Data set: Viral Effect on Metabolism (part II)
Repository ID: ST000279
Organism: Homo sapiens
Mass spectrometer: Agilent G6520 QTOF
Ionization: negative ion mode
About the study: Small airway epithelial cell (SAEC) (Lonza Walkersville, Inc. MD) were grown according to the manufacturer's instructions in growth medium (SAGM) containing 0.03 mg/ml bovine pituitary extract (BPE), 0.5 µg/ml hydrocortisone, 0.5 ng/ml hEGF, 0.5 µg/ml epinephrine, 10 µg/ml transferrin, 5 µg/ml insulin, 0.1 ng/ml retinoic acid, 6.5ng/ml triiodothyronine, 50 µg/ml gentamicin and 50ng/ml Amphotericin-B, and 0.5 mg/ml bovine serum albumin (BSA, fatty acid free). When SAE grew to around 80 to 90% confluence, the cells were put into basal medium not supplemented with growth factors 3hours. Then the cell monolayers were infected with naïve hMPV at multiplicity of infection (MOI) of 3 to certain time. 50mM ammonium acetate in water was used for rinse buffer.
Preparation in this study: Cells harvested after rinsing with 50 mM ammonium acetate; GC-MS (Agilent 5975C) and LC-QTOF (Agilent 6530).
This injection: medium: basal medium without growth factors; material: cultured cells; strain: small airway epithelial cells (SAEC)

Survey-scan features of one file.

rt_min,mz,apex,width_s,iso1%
10.86,262.948,1.6e3,26,-
10.86,222.930,1.6e3,34,-
10.86,392.935,1.6e3,28,-
10.86,562.799,1.5e3,18,-
10.86,277.019,1.3e3,19,-
10.86,392.862,1.2e3,34,-
10.87,246.898,2.3e3,45,-
10.87,361.945,2.0e3,18,-
10.87,563.322,1.8e3,23,46
10.87,253.073,1.6e3,51,-
10.87,286.903,1.5e3,17,-
10.87,367.116,1.4e3,22,-
10.87,354.855,1.2e3,33,-
10.87,382.984,1.2e3,19,-
10.87,401.937,1.2e3,12,-
10.89,289.073,2.7e3,107,-
10.89,506.830,2.4e3,28,-
10.89,330.981,1.7e3,142,-
10.89,258.985,1.7e3,65,-
10.89,824.723,1.3e3,19,-
10.89,546.826,1.3e3,23,-
10.89,444.968,1.1e3,9,-
10.91,162.961,1.7e3,49,-
10.91,253.215,1.3e3,13,-
10.91,127.001,1.1e3,37,-
10.91,430.975,1.1e3,18,-
10.92,350.868,2.7e3,56,-
10.92,255.026,2.3e3,48,-
10.92,416.842,2.1e3,51,-
10.92,242.947,1.9e3,32,-
10.92,235.079,1.5e3,11,-
10.92,434.855,1.5e3,28,-
10.92,416.892,1.4e3,10,-
10.94,164.978,3.2e3,55,-
10.94,440.859,3.2e3,17,-
10.94,156.955,2.9e3,60,-
10.94,456.834,1.8e3,27,-
10.94,368.896,1.1e3,9,-
10.96,218.988,1.6e3,10,-
10.96,360.991,1.5e3,40,-
10.96,269.043,1.5e3,26,-
10.96,129.089,1.0e3,10,-
10.96,606.360,1.0e3,19,-
10.97,99.006,2.5e3,101,-
10.97,352.861,2.2e3,53,-
10.97,195.082,1.5e3,10,-
11.01,98.952,2.1e3,64,-
11.01,271.084,1.7e3,102,-
11.01,177.985,1.3e3,28,-
11.04,305.026,3.2e3,5,-
11.04,281.247,1.1e3,53,-
11.04,461.289,1.1e3,12,-
11.04,544.977,9.9e2,19,-
11.06,502.982,2.4e3,18,-
11.06,249.080,1.3e3,5,-
11.06,547.211,1.2e3,19,-
11.06,518.960,1.1e3,27,-
11.07,280.979,2.7e3,134,-
11.07,568.953,2.0e3,19,-
11.07,245.045,1.1e3,14,-
11.07,439.031,1.0e3,8,-
11.09,333.065,2.6e3,32,-
11.09,203.055,2.6e3,26,-
11.09,163.049,1.8e3,18,-
11.09,349.094,1.7e3,17,-
11.09,345.076,1.6e3,8,-
11.09,515.288,1.2e3,6,-
11.11,462.990,3.4e3,20,-
11.11,397.018,3.4e3,20,-
11.11,309.102,2.1e3,42,-
11.11,273.044,1.7e3,14,-
11.11,478.964,1.4e3,11,-
11.11,353.176,1.3e3,19,-
11.11,309.023,1.2e3,13,-
11.11,439.024,1.2e3,24,-
11.11,459.144,1.1e3,9,-
11.11,449.282,1.0e3,19,-
11.12,285.047,3.1e3,67,23
11.12,249.032,2.6e3,23,-
11.12,269.038,1.7e3,14,-
11.12,415.066,1.6e3,17,-
11.12,480.968,1.3e3,34,-
11.12,419.150,1.1e3,17,-
11.12,229.079,1.1e3,12,-
11.12,217.086,1.1e3,33,-
11.12,473.276,1.1e3,11,-
11.12,612.793,9.8e2,11,-
11.14,261.058,1.6e3,53,-
11.14,518.955,1.1e3,12,-
11.14,255.104,9.9e2,16,-
11.16,205.054,1.9e3,49,-
11.16,218.986,1.2e3,26,-
11.17,307.028,1.4e3,15,-
11.17,414.988,1.1e3,14,-
11.17,248.049,1.1e3,15,-
11.17,511.314,1.0e3,26,-
11.19,263.068,3.5e3,34,-
11.19,459.310,1.6e3,28,-
11.19,271.083,1.5e3,11,-
11.19,345.082,1.5e3,17,-
11.19,165.015,1.2e3,12,-
11.19,174.956,1.1e3,13,-
11.21,334.135,1.1e3,25,-
11.22,325.024,1.1e3,17,-
11.22,354.855,1.1e3,35,-
11.22,417.269,9.9e2,11,-
11.24,222.929,1.3e3,14,-
11.24,275.106,1.1e3,13,-
11.26,345.004,2.2e3,11,-
11.26,447.273,1.5e3,30,-
11.26,225.079,1.2e3,26,-
11.27,146.046,3.6e3,30,-
11.27,286.911,1.8e3,12,-
11.27,192.067,1.6e3,25,-
11.27,478.963,1.0e3,7,-
11.29,134.973,2.2e3,59,-
11.29,263.010,1.8e3,19,-
11.29,274.053,1.7e3,29,-
11.29,339.039,1.7e3,39,-
11.31,177.984,1.2e3,49,-
11.32,173.958,1.0e3,16,-
11.34,220.066,1.2e3,36,-
11.34,517.287,1.1e3,13,-
11.34,238.901,1.1e3,25,-
11.34,307.031,1.1e3,10,-
11.34,387.024,1.0e3,22,-
11.36,269.042,1.7e3,24,-
11.37,334.141,1.2e3,7,-
11.37,983.995,1.1e3,28,-
11.41,337.231,1.3e3,100,-
11.42,373.000,1.5e3,26,-
11.42,225.081,1.3e3,30,-
11.42,222.933,1.3e3,14,-
11.44,309.028,1.0e3,17,-
11.46,286.910,1.5e3,11,-
11.46,276.941,1.2e3,77,-
11.47,310.877,3.4e3,71,-
11.47,230.986,2.0e3,67,-
11.47,349.091,1.0e3,4,-
11.49,244.905,2.7e3,75,-
11.49,511.311,1.4e3,25,-
11.49,529.288,1.1e3,19,-
11.49,503.277,1.0e3,15,-
11.51,255.023,1.3e3,8,-
11.51,275.104,1.1e3,22,-
11.51,448.264,1.1e3,33,-
11.51,178.982,1.0e3,73,-
11.51,471.259,1.0e3,9,-
11.52,345.082,1.6e3,10,-
11.52,211.064,1.4e3,65,-
11.52,430.971,1.3e3,38,-
11.52,326.904,1.0e3,21,-
11.52,391.243,1.0e3,6,-
11.54,202.054,2.1e3,71,-
11.54,345.013,1.8e3,12,-
11.54,390.253,1.7e3,28,-
11.54,412.993,1.1e3,52,-
11.56,663.354,1.5e3,131,-
11.56,416.839,1.2e3,17,-
11.56,463.287,1.2e3,20,-
11.56,478.964,1.2e3,16,-
11.56,417.266,1.1e3,14,-
11.56,475.303,1.0e3,5,-
11.56,248.051,9.8e2,8,-
11.57,302.946,1.6e3,92,-
11.57,494.296,1.4e3,62,-
11.57,307.026,1.3e3,8,-
11.57,232.925,1.0e3,20,-
11.59,263.062,3.0e3,14,-
11.59,503.271,1.3e3,11,-
11.61,307.030,1.4e3,9,-
11.61,984.000,1.2e3,44,-
11.61,262.074,1.1e3,45,-
11.61,349.038,1.0e3,28,-
11.61,286.099,1.0e3,9,-
11.62,372.998,1.9e3,13,-
11.62,391.248,1.1e3,10,-
11.62,262.872,1.1e3,12,-
11.62,476.328,1.1e3,16,-
11.64,143.025,1.1e3,10,-
11.64,432.813,1.1e3,40,-
11.66,209.069,1.9e3,186,-
11.66,475.295,1.0e3,6,-
11.66,625.391,9.8e2,24,-
11.67,253.073,1.6e3,88,-
11.67,273.024,1.2e3,11,-
11.67,371.184,1.0e3,20,-
11.69,262.954,3.6e3,77,-
11.69,165.019,1.6e3,34,-
11.69,192.955,1.6e3,10,-
11.71,270.936,1.7e3,6,-
11.71,473.282,1.5e3,17,-
11.71,339.037,1.1e3,29,-
11.72,180.952,1.9e3,133,-
11.72,373.004,1.6e3,7,-
11.72,192.063,1.3e3,15,-
11.72,394.976,1.2e3,87,-
11.72,320.994,1.0e3,21,-
11.74,274.051,1.8e3,7,-
11.74,380.979,1.6e3,48,-
